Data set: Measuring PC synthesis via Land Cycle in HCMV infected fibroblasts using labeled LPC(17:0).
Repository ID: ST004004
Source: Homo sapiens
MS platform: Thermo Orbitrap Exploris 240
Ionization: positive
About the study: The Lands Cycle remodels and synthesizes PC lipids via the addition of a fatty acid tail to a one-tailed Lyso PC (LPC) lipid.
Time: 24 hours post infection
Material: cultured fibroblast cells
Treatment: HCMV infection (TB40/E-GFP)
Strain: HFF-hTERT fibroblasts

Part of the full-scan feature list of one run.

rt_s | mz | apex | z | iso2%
756 | 896.805 | 1.6e5 | 1 | -
756 | 980.899 | 1.2e5 | - | -
756 | 543.429 | 6.0e4 | - | -
756 | 822.754 | 6.0e4 | - | -
756 | 992.943 | 5.5e4 | - | -
756 | 1015.936 | 5.2e4 | - | -
757 | 888.802 | 5.4e5 | 1 | -
757 | 933.787 | 3.1e5 | - | -
757 | 822.790 | 1.8e5 | 1 | -
757 | 951.758 | 1.7e5 | 1 | -
757 | 926.897 | 1.2e5 | - | -
757 | 904.777 | 1.2e5 | - | -
757 | 577.519 | 8.4e4 | - | -
757 | 1051.945 | 8.2e4 | - | -
757 | 678.363 | 5.1e4 | - | -
757 | 1719.543 | 4.8e4 | - | -
758 | 906.830 | 3.2e5 | - | -
758 | 966.847 | 3.1e5 | 1 | -
758 | 591.534 | 1.8e5 | 1 | -
758 | 906.883 | 1.1e5 | 1 | -
758 | 968.749 | 1.1e5 | - | -
758 | 1745.558 | 9.7e4 | - | -
758 | 1275.053 | 9.0e4 | - | -
758 | 1259.961 | 7.2e4 | 1 | -
758 | 971.802 | 6.3e4 | - | -
758 | 529.414 | 5.2e4 | - | -
759 | 1319.128 | 9.2e4 | 1 | -
760 | 1050.941 | 1.3e5 | - | -
760 | 792.758 | 6.4e4 | - | -
760 | 811.757 | 6.2e4 | - | -
760 | 934.842 | 6.1e4 | - | -
760 | 996.894 | 5.8e4 | - | -
761 | 1004.863 | 1.3e5 | - | -
761 | 708.665 | 9.2e4 | - | -
761 | 470.369 | 4.9e4 | - | -
761 | 1038.941 | 3.8e5 | 1 | 30
761 | 959.802 | 1.9e5 | 1 | -
761 | 1869.503 | 9.1e4 | 1 | -
761 | 932.899 | 7.9e4 | - | -
761 | 760.584 | 6.5e4 | - | -
761 | 462.266 | 5.6e4 | - | -
762 | 946.879 | 5.1e5 | 1 | -
762 | 925.760 | 3.1e5 | 1 | -
762 | 746.680 | 3.1e5 | 1 | -
762 | 921.787 | 2.7e5 | 1 | 26
762 | 830.774 | 1.7e5 | 1 | -
762 | 751.635 | 1.4e5 | - | -
762 | 752.639 | 1.1e5 | - | -
762 | 993.957 | 1.1e5 | 1 | -
762 | 944.268 | 1.1e5 | 2 | -
762 | 922.820 | 6.9e4 | - | -
762 | 488.337 | 5.5e4 | - | -
762 | 825.773 | 5.1e4 | - | -
763 | 754.743 | 5.7e5 | 1 | 18
763 | 670.649 | 3.7e5 | 1 | -
763 | 1328.221 | 1.2e5 | 1 | -
763 | 740.727 | 1.0e5 | - | -
763 | 1005.866 | 8.2e4 | - | -
763 | 937.760 | 8.0e4 | - | -
763 | 605.550 | 6.6e4 | - | -
763 | 945.767 | 6.6e4 | - | -
763 | 764.639 | 5.3e4 | - | -
764 | 370.355 | 4.3e5 | 1 | -
764 | 941.925 | 2.2e5 | 1 | -
764 | 1524.388 | 1.8e5 | 1 | -
764 | 691.579 | 1.5e5 | 1 | -
764 | 848.805 | 1.3e5 | 1 | -
764 | 815.745 | 8.0e4 | - | -
764 | 977.774 | 7.1e4 | - | -
764 | 546.360 | 6.0e4 | - | -
764 | 299.062 | 5.5e4 | - | -
764 | 288.922 | 5.3e4 | - | -
765 | 810.790 | 1.6e5 | 1 | -
765 | 894.883 | 1.4e5 | 1 | -
765 | 913.893 | 1.3e5 | - | -
765 | 992.863 | 1.2e5 | - | -
765 | 1247.961 | 1.1e5 | - | -
765 | 906.258 | 6.8e4 | - | -
765 | 892.777 | 5.9e4 | - | -
765 | 420.319 | 5.8e4 | - | -
765 | 982.915 | 5.5e4 | - | -
765 | 579.534 | 4.9e5 | 1 | -
765 | 939.758 | 3.0e5 | 1 | -
765 | 956.749 | 1.3e5 | - | -
765 | 929.729 | 9.0e4 | - | -
765 | 1262.049 | 6.9e4 | - | -
765 | 593.550 | 6.3e4 | - | -
765 | 482.428 | 5.2e4 | - | -
765 | 417.144 | 4.7e4 | - | -
766 | 717.594 | 1.6e5 | 1 | -
766 | 612.181 | 1.5e5 | - | -
766 | 1550.404 | 1.5e5 | 1 | -
766 | 489.415 | 8.2e4 | - | -
766 | 490.316 | 5.3e4 | - | -
767 | 1026.941 | 5.5e5 | 1 | 35
767 | 947.802 | 2.6e5 | 1 | 30
767 | 766.743 | 2.0e5 | 1 | -
767 | 738.712 | 1.6e5 | 1 | -
767 | 752.726 | 8.7e4 | - | -
767 | 631.482 | 6.4e4 | - | -
767 | 426.342 | 5.2e4 | - | -
768 | 980.863 | 4.0e5 | 1 | -
768 | 836.805 | 3.5e5 | 1 | 21
768 | 935.802 | 3.5e5 | 1 | 27
768 | 920.899 | 2.9e5 | 1 | 31
768 | 734.681 | 1.2e5 | - | -
768 | 924.836 | 7.2e4 | - | -
768 | 858.759 | 7.2e4 | - | -
768 | 587.456 | 6.2e4 | - | -
768 | 968.945 | 6.0e4 | - | -
768 | 739.636 | 5.3e4 | - | -
769 | 841.761 | 1.9e5 | 1 | -
769 | 910.820 | 1.9e5 | 1 | -
769 | 963.777 | 5.9e4 | - | -
769 | 447.156 | 5.8e4 | - | -
769 | 412.188 | 4.7e4 | - | -
770 | 897.862 | 5.6e5 | 1 | 20
770 | 981.957 | 2.8e5 | 1 | 30
770 | 994.915 | 1.0e5 | - | -
770 | 774.600 | 5.2e4 | - | -
770 | 913.760 | 3.3e5 | 1 | -
770 | 772.696 | 2.2e5 | 1 | -
770 | 1064.957 | 1.1e5 | 1 | -
770 | 856.789 | 1.1e5 | - | -
770 | 777.651 | 7.6e4 | - | -
771 | 857.793 | 1.1e5 | - | -
771 | 906.883 | 7.5e4 | - | -
771 | 441.298 | 6.8e4 | - | -
773 | 862.821 | 2.5e5 | 1 | -
773 | 1052.957 | 1.1e5 | 1 | -
773 | 1945.522 | 9.0e4 | - | -
773 | 932.898 | 5.6e4 | - | -
774 | 806.774 | 3.8e5 | 1 | 30
774 | 923.802 | 2.8e5 | 1 | 26
774 | 968.863 | 2.3e5 | 1 | -
774 | 946.915 | 1.9e5 | 1 | -
774 | 1345.147 | 1.7e5 | 1 | -
774 | 867.776 | 1.0e5 | 1 | -
774 | 743.610 | 8.6e4 | - | -
774 | 980.278 | 8.5e4 | 2 | -
774 | 939.776 | 6.7e4 | 1 | -
774 | 1007.972 | 6.6e4 | 1 | -
774 | 880.743 | 5.8e4 | - | -
774 | 973.818 | 5.0e4 | - | -
775 | 722.680 | 4.5e5 | 1 | 16
775 | 727.636 | 4.2e5 | 1 | 15
775 | 792.759 | 7.8e4 | - | -
776 | 829.761 | 3.0e5 | 1 | -
776 | 282.279 | 5.6e4 | - | -
776 | 822.754 | 4.6e4 | - | -
777 | 908.899 | 5.7e5 | 1 | 21
777 | 824.806 | 5.1e5 | 1 | 15
777 | 885.863 | 4.9e5 | 1 | 17
777 | 901.761 | 4.5e5 | 1 | -
777 | 1040.957 | 3.8e5 | 1 | 32
777 | 969.957 | 3.1e5 | 1 | 21
777 | 912.836 | 1.5e5 | 1 | -
777 | 890.817 | 1.5e5 | - | -
777 | 551.540 | 1.4e5 | 1 | -
777 | 894.883 | 1.4e5 | 1 | -
777 | 996.931 | 1.3e5 | - | -
777 | 1006.879 | 1.2e5 | 1 | -
777 | 593.550 | 8.8e4 | - | -
777 | 1349.169 | 6.5e4 | - | -
777 | 1350.102 | 6.1e4 | - | -
777 | 917.792 | 6.0e4 | - | -
777 | 1090.973 | 5.2e4 | - | -
778 | 1429.240 | 9.5e4 | - | -
778 | 689.620 | 8.4e4 | - | -
778 | 998.910 | 6.2e4 | 1 | -
778 | 888.836 | 5.4e4 | - | -
779 | 961.818 | 1.7e5 | 1 | 26
779 | 855.740 | 5.4e4 | - | -
779 | 517.220 | 4.6e4 | - | -
781 | 934.914 | 5.2e5 | 1 | 22
781 | 855.776 | 3.5e5 | 1 | 19
781 | 911.878 | 1.6e5 | 1 | -
781 | 715.636 | 1.1e5 | - | -
781 | 995.972 | 1.1e5 | - | -
781 | 994.878 | 8.2e4 | - | -
781 | 710.680 | 7.1e4 | - | -
781 | 892.868 | 7.0e4 | - | -
781 | 794.774 | 6.3e4 | - | -
781 | 871.753 | 6.1e4 | - | -
782 | 976.926 | 5.0e5 | 1 | -
782 | 948.894 | 3.2e5 | 1 | -
782 | 927.776 | 1.6e5 | 1 | -
782 | 1347.159 | 1.6e5 | 1 | -
782 | 921.902 | 9.0e4 | - | -
782 | 1430.243 | 8.2e4 | 1 | -
782 | 769.673 | 5.0e4 | - | -
782 | 722.527 | 4.6e4 | - | -
783 | 769.625 | 1.3e5 | 1 | -
783 | 818.774 | 1.1e5 | 1 | -
783 | 790.743 | 1.1e5 | 1 | -
783 | 987.834 | 6.5e4 | 1 | -
783 | 282.279 | 4.6e4 | - | -
784 | 995.882 | 5.6e4 | - | -
784 | 1017.786 | 1.4e5 | 2 | -
784 | 881.792 | 5.1e4 | - | -
785 | 1066.973 | 1.2e5 | 1 | 36
786 | 974.910 | 1.3e5 | - | -
786 | 876.836 | 1.1e5 | 1 | -
786 | 960.929 | 8.8e4 | 1 | -
787 | 944.863 | 5.7e5 | 1 | -
787 | 1028.957 | 3.3e5 | 1 | 27
787 | 937.818 | 2.7e5 | 1 | 23
787 | 949.818 | 1.4e5 | 1 | -
787 | 954.796 | 4.7e4 | - | -
788 | 908.899 | 2.7e5 | 1 | -
788 | 565.555 | 1.9e5 | 1 | -
788 | 880.868 | 1.3e5 | 1 | -
788 | 899.878 | 1.2e5 | 1 | -
788 | 821.795 | 9.5e4 | - | -
788 | 859.750 | 8.9e4 | 1 | -
788 | 968.842 | 8.0e4 | 1 | -
789 | 899.803 | 3.5e5 | - | -
789 | 970.879 | 2.8e5 | 1 | -
789 | 1054.973 | 1.5e5 | 1 | 35
789 | 551.540 | 1.3e5 | - | -
789 | 780.670 | 1.1e5 | - | -
789 | 915.776 | 9.7e4 | - | -
789 | 976.837 | 5.9e4 | - | -
790 | 774.711 | 2.2e5 | 1 | -
790 | 858.805 | 1.7e5 | 1 | -
790 | 779.667 | 1.2e5 | - | -
791 | 782.774 | 8.4e4 | - | -
792 | 1042.973 | 2.3e5 | - | -
792 | 703.636 | 1.2e5 | - | -
792 | 1008.894 | 9.4e4 | 1 | -
792 | 935.918 | 6.0e4 | - | -
792 | 914.852 | 5.9e4 | 1 | -
792 | 353.266 | 4.6e4 | - | -
793 | 948.931 | 3.4e5 | 1 | 25
793 | 994.857 | 2.1e5 | 1 | 26
793 | 869.792 | 1.9e5 | 1 | 25
793 | 1078.952 | 1.1e5 | - | -
793 | 999.813 | 5.0e4 | - | -
793 | 864.837 | 4.0e5 | 1 | 19
793 | 1004.957 | 3.8e5 | 1 | 29
793 | 925.818 | 1.6e5 | 1 | -
793 | 963.834 | 1.4e5 | 1 | 30
793 | 894.827 | 8.3e4 | 1 | -
793 | 1092.989 | 5.3e4 | - | -
794 | 724.696 | 5.2e5 | 1 | 14
794 | 369.352 | 4.7e5 | 1 | -
794 | 1043.976 | 2.2e5 | 1 | -
794 | 1373.178 | 2.1e5 | - | -
794 | 1054.796 | 1.4e5 | 2 | -
794 | 794.774 | 1.2e5 | 1 | -
794 | 766.743 | 7.4e4 | - | -
795 | 745.625 | 9.8e4 | 1 | -
798 | 946.879 | 4.1e5 | 1 | -
798 | 1030.973 | 2.7e5 | 1 | 30
798 | 1374.181 | 1.9e5 | 1 | -
798 | 970.857 | 1.3e5 | 1 | -
798 | 951.834 | 1.1e5 | 1 | -
798 | 1004.936 | 1.0e5 | 1 | -
798 | 1054.951 | 8.9e4 | 1 | -
798 | 890.852 | 8.8e4 | - | -
798 | 996.894 | 8.2e4 | 1 | -
798 | 902.851 | 7.5e4 | 1 | -
798 | 1457.271 | 7.2e4 | 1 | 103
798 | 1378.133 | 7.1e4 | 1 | -
798 | 1034.910 | 7.0e4 | 1 | -
798 | 974.946 | 6.8e4 | 1 | -
798 | 1080.989 | 5.3e4 | - | -
798 | 925.796 | 5.1e4 | 1 | -
798 | 920.841 | 1.3e5 | 1 | -
798 | 551.356 | 5.4e4 | - | -
800 | 985.898 | 2.9e5 | - | -
800 | 834.805 | 2.8e5 | 1 | 24
800 | 978.941 | 2.2e5 | - | -
800 | 922.915 | 1.9e5 | 1 | -
800 | 1068.989 | 1.5e5 | 1 | 39
800 | 1376.196 | 1.3e5 | 1 | -
800 | 565.555 | 1.1e5 | - | -
800 | 1460.289 | 7.6e4 | - | -
800 | 579.571 | 5.5e4 | - | -
800 | 952.916 | 4.9e4 | - | -
801 | 852.837 | 5.4e5 | 1 | 18
801 | 913.818 | 3.4e5 | 1 | 19
801 | 750.711 | 3.4e5 | 1 | 19
801 | 857.792 | 3.2e5 | 1 | 22
801 | 755.667 | 2.2e5 | 1 | 25
801 | 950.910 | 1.9e5 | - | -
801 | 894.883 | 8.9e4 | 1 | -
801 | 532.275 | 5.1e4 | - | -
802 | 996.873 | 1.1e5 | 1 | -
802 | 929.792 | 7.3e4 | - | -
802 | 989.849 | 6.3e4 | 1 | -
802 | 1080.967 | 5.7e4 | 1 | -
803 | 972.894 | 2.0e5 | 1 | -
803 | 946.858 | 7.5e4 | 1 | -
805 | 934.878 | 5.0e5 | 1 | -
805 | 962.946 | 1.2e5 | 1 | -
805 | 1091.806 | 1.1e5 | 2 | -
805 | 939.834 | 9.8e4 | - | -
805 | 883.808 | 7.1e4 | 1 | -
806 | 1018.972 | 3.2e5 | 1 | 22
806 | 878.852 | 1.2e5 | 1 | -
806 | 1056.988 | 9.6e4 | 1 | -
806 | 1004.957 | 7.6e4 | 1 | -
806 | 1095.005 | 6.4e4 | 1 | -
807 | 1010.910 | 9.6e4 | 1 | -
807 | 594.360 | 4.8e4 | - | -
807 | 743.667 | 5.6e4 | - | -
808 | 369.352 | 1.5e5 | 1 | -
808 | 846.805 | 6.3e4 | 1 | -
809 | 860.821 | 4.3e5 | 1 | 24
809 | 781.682 | 3.7e5 | 1 | 17
809 | 797.656 | 9.4e4 | 1 | -
809 | 916.867 | 7.9e4 | - | -
809 | 818.774 | 5.2e4 | - | -
809 | 803.738 | 4.8e4 | - | -
810 | 1044.988 | 3.2e5 | 1 | 24
810 | 965.850 | 1.0e5 | 1 | 33
811 | 998.910 | 6.7e4 | 1 | -
811 | 1031.976 | 4.8e4 | - | -
812 | 866.852 | 2.1e5 | 1 | -
812 | 1007.976 | 9.6e4 | - | -
812 | 871.808 | 9.6e4 | 1 | -
812 | 1006.972 | 9.3e4 | - | -
812 | 991.865 | 9.1e4 | 1 | -
812 | 936.930 | 6.2e4 | - | -
812 | 1083.005 | 5.9e4 | 1 | -
812 | 1036.926 | 5.8e4 | 1 | -
813 | 950.946 | 1.7e5 | 1 | 30
813 | 922.878 | 1.6e5 | 1 | -
814 | 1071.004 | 1.6e5 | 1 | 31
814 | 1402.213 | 1.3e5 | - | -
814 | 1128.815 | 1.2e5 | 2 | -
815 | 876.909 | 9.1e4 | 1 | -
815 | 896.841 | 7.2e4 | - | -
815 | 1485.303 | 5.8e4 | 1 | 97
816 | 1032.988 | 1.3e5 | 1 | -
816 | 972.873 | 1.0e5 | 1 | -
816 | 892.868 | 8.0e4 | - | -
816 | 775.789 | 7.4e4 | - | -
816 | 976.962 | 6.7e4 | 1 | -
816 | 1056.967 | 5.3e4 | - | -
816 | 948.894 | 2.4e5 | 1 | -
816 | 760.584 | 6.8e4 | - | -
816 | 774.600 | 6.1e4 | - | -
817 | 922.857 | 3.7e5 | 1 | 20
817 | 1006.951 | 2.2e5 | 1 | 23
817 | 1403.221 | 1.4e5 | - | -
817 | 1401.209 | 1.4e5 | - | -
817 | 927.812 | 1.1e5 | 1 | -
817 | 623.576 | 5.2e4 | - | -
817 | 897.824 | 4.6e4 | - | -
818 | 731.667 | 7.0e4 | - | -
818 | 998.888 | 5.1e4 | - | -
819 | 532.448 | 4.8e4 | - | -
820 | 974.910 | 2.2e5 | 1 | -
820 | 1059.004 | 1.2e5 | 1 | -
821 | 420.319 | 5.6e4 | - | -
821 | 979.868 | 5.0e4 | - | -
821 | 948.873 | 3.8e5 | 1 | 30
821 | 1032.967 | 2.3e5 | 1 | 32
821 | 773.656 | 1.9e5 | 1 | -
821 | 822.805 | 1.8e5 | 1 | -
821 | 794.774 | 1.6e5 | 1 | -
821 | 649.592 | 7.4e4 | - | -
821 | 808.790 | 7.0e4 | - | -
821 | 504.313 | 5.0e4 | - | -
821 | 906.258 | 4.8e4 | - | -
822 | 1012.925 | 1.0e5 | - | -
822 | 953.829 | 9.8e4 | 1 | -
822 | 1404.227 | 9.5e4 | 1 | -
822 | 1097.020 | 7.1e4 | 1 | -
822 | 1409.183 | 5.2e4 | - | -
823 | 1165.825 | 1.1e5 | 2 | -
825 | 937.897 | 1.0e5 | - | -
825 | 1013.928 | 8.0e4 | - | -
825 | 880.868 | 7.9e4 | - | -
825 | 1020.988 | 7.4e4 | 1 | -
825 | 1000.925 | 6.8e4 | 1 | -
825 | 964.962 | 6.0e4 | - | -
826 | 778.743 | 3.2e5 | 1 | 18
826 | 862.836 | 2.5e5 | 1 | -
826 | 783.698 | 2.2e5 | 1 | 20
826 | 962.911 | 2.5e5 | 1 | -
826 | 910.856 | 6.3e4 | - | -
827 | 974.889 | 6.5e4 | 1 | -
827 | 1038.941 | 5.3e4 | - | -
827 | 482.428 | 4.6e4 | - | -
828 | 906.883 | 5.0e4 | - | -
829 | 1047.004 | 1.5e5 | 1 | -
829 | 1020.967 | 9.5e4 | 1 | -
829 | 967.866 | 5.2e4 | - | -
830 | 936.873 | 1.4e5 | 1 | -
830 | 1039.945 | 5.7e4 | - | -
830 | 941.829 | 4.7e4 | - | -
831 | 988.926 | 3.0e5 | 1 | 20
831 | 1073.020 | 1.7e5 | 1 | 29
831 | 993.881 | 7.5e4 | 1 | -
832 | 1203.333 | 1.2e5 | 2 | -
834 | 766.743 | 1.0e5 | 1 | -
834 | 850.836 | 8.6e4 | 1 | -
